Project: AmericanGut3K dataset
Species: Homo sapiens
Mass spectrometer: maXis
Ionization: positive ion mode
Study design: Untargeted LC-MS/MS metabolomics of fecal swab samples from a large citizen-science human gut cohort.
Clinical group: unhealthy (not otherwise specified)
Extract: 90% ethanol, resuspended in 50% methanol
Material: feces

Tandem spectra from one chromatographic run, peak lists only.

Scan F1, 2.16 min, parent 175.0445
83.055 , 1
91.025 , 1
111.023 , 1
115.004 , 1
120.025 , 2
126.043 , 7
132.983 , 1
133.033 , 7
142.036 , 2
145.842 , 1
146.041 , 15
150.993 , 1
155.047 , 23
169.001 , 1
175.043 , 100

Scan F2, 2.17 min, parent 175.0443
113.037 , 1
114.969 , 2
126.042 , 3
133.033 , 9
135.049 , 1
142.037 , 2
146.042 , 29
155.046 , 20
175.044 , 100

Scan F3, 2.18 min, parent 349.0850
115.005 , 2
133.019 , 3
144.065 , 1
146.063 , 1
151.028 , 1
163.024 , 2
175.023 , 1
177.044 , 5
190.108 , 1
195.055 , 3
201.053 , 1
203.056 , 4
203.088 , 1
219.052 , 2
221.070 , 7
222.069 , 2
239.081 , 3
251.080 , 4
263.059 , 1
265.099 , 3
273.129 , 1
274.116 , 1
291.072 , 6
305.088 , 2
320.321 , 1
347.117 , 1
347.166 , 12
349.086 , 100

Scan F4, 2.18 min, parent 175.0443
122.040 , 1
126.044 , 1
133.034 , 7
135.051 , 2
142.041 , 2
146.042 , 11
155.047 , 19
175.044 , 100

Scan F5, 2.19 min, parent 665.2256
297.093 , 20
298.092 , 4
333.114 , 43
355.098 , 100
356.101 , 10

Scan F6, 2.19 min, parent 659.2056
117.071 , 4
158.086 , 5
177.043 , 7
177.093 , 4
188.035 , 5
199.053 , 4
203.054 , 6
219.068 , 5
221.065 , 6
233.079 , 6
243.061 , 6
243.308 , 7
291.086 , 5
297.099 , 7
307.167 , 5
309.073 , 5
333.082 , 4
346.134 , 8
349.082 , 100
349.140 , 11
350.081 , 21
355.103 , 15
365.053 , 7
368.722 , 5
420.214 , 5
442.115 , 5
459.236 , 4
622.261 , 5

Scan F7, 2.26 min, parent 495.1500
103.046 , 5
151.034 , 4
158.115 , 4
164.104 , 4
165.097 , 4
173.089 , 5
178.787 , 5
209.097 , 5
236.123 , 4
254.049 , 4
262.139 , 5
266.947 , 4
267.131 , 7
284.993 , 6
291.144 , 4
303.030 , 4
315.092 , 6
333.030 , 4
336.104 , 5
353.045 , 4
375.195 , 6
414.671 , 6
415.222 , 4
423.161 , 4
460.139 , 4
493.172 , 10
493.231 , 4
495.147 , 100

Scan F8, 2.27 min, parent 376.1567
101.108 , 3
109.066 , 3
123.079 , 3
134.059 , 3
140.080 , 3
144.102 , 3
169.087 , 3
179.104 , 3
186.147 , 3
203.081 , 3
218.138 , 3
254.117 , 3
274.116 , 5
303.174 , 3
318.154 , 13
319.068 , 3
319.135 , 4
319.163 , 3
321.013 , 3
331.137 , 6
333.040 , 6
357.128 , 3
360.155 , 3
368.689 , 3
374.082 , 4
374.161 , 5
374.214 , 8
376.157 , 100

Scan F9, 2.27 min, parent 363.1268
122.061 , 4
148.060 , 4
149.012 , 4
159.093 , 4
171.062 , 4
178.091 , 3
187.077 , 4
188.080 , 3
215.092 , 4
216.079 , 4
231.083 , 13
237.121 , 8
241.041 , 4
243.080 , 7
249.114 , 4
263.105 , 3
275.110 , 46
289.083 , 5
303.140 , 3
305.131 , 5
315.909 , 4
325.127 , 3
339.008 , 7
347.146 , 3
361.142 , 13
361.177 , 5
361.205 , 7
363.125 , 100

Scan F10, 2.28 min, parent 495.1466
79.052 , 4
89.058 , 4
105.074 , 4
119.079 , 4
144.063 , 4
183.065 , 5
183.113 , 4
194.986 , 4
205.052 , 4
221.082 , 4
234.125 , 4
235.111 , 4
243.008 , 3
243.117 , 5
266.159 , 4
300.122 , 3
307.070 , 4
312.051 , 3
375.194 , 17
417.693 , 4
431.936 , 5
438.532 , 3
448.946 , 4
472.160 , 4
493.178 , 14
493.221 , 4
493.265 , 4
495.150 , 100

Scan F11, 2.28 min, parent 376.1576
115.058 , 1
141.066 , 1
141.999 , 1
211.781 , 1
212.072 , 1
223.073 , 1
244.069 , 1
244.109 , 2
246.134 , 3
254.113 , 1
260.136 , 1
274.118 , 1
278.010 , 2
279.095 , 2
284.183 , 2
300.123 , 2
315.003 , 1
318.151 , 11
318.187 , 1
319.155 , 2
328.110 , 1
333.035 , 6
353.152 , 1
359.187 , 1
360.964 , 1
372.848 , 1
374.213 , 1
376.158 , 100

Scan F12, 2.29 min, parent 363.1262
103.045 , 4
106.048 , 3
123.855 , 3
132.040 , 3
132.099 , 3
136.072 , 3
160.032 , 3
186.090 , 3
188.079 , 3
218.107 , 3
222.098 , 4
225.153 , 3
231.084 , 14
242.086 , 7
243.090 , 8
245.094 , 4
250.083 , 3
257.084 , 3
259.060 , 3
265.112 , 5
271.054 , 3
274.144 , 3
275.110 , 30
305.120 , 19
347.179 , 8
353.104 , 4
361.139 , 7
363.127 , 100
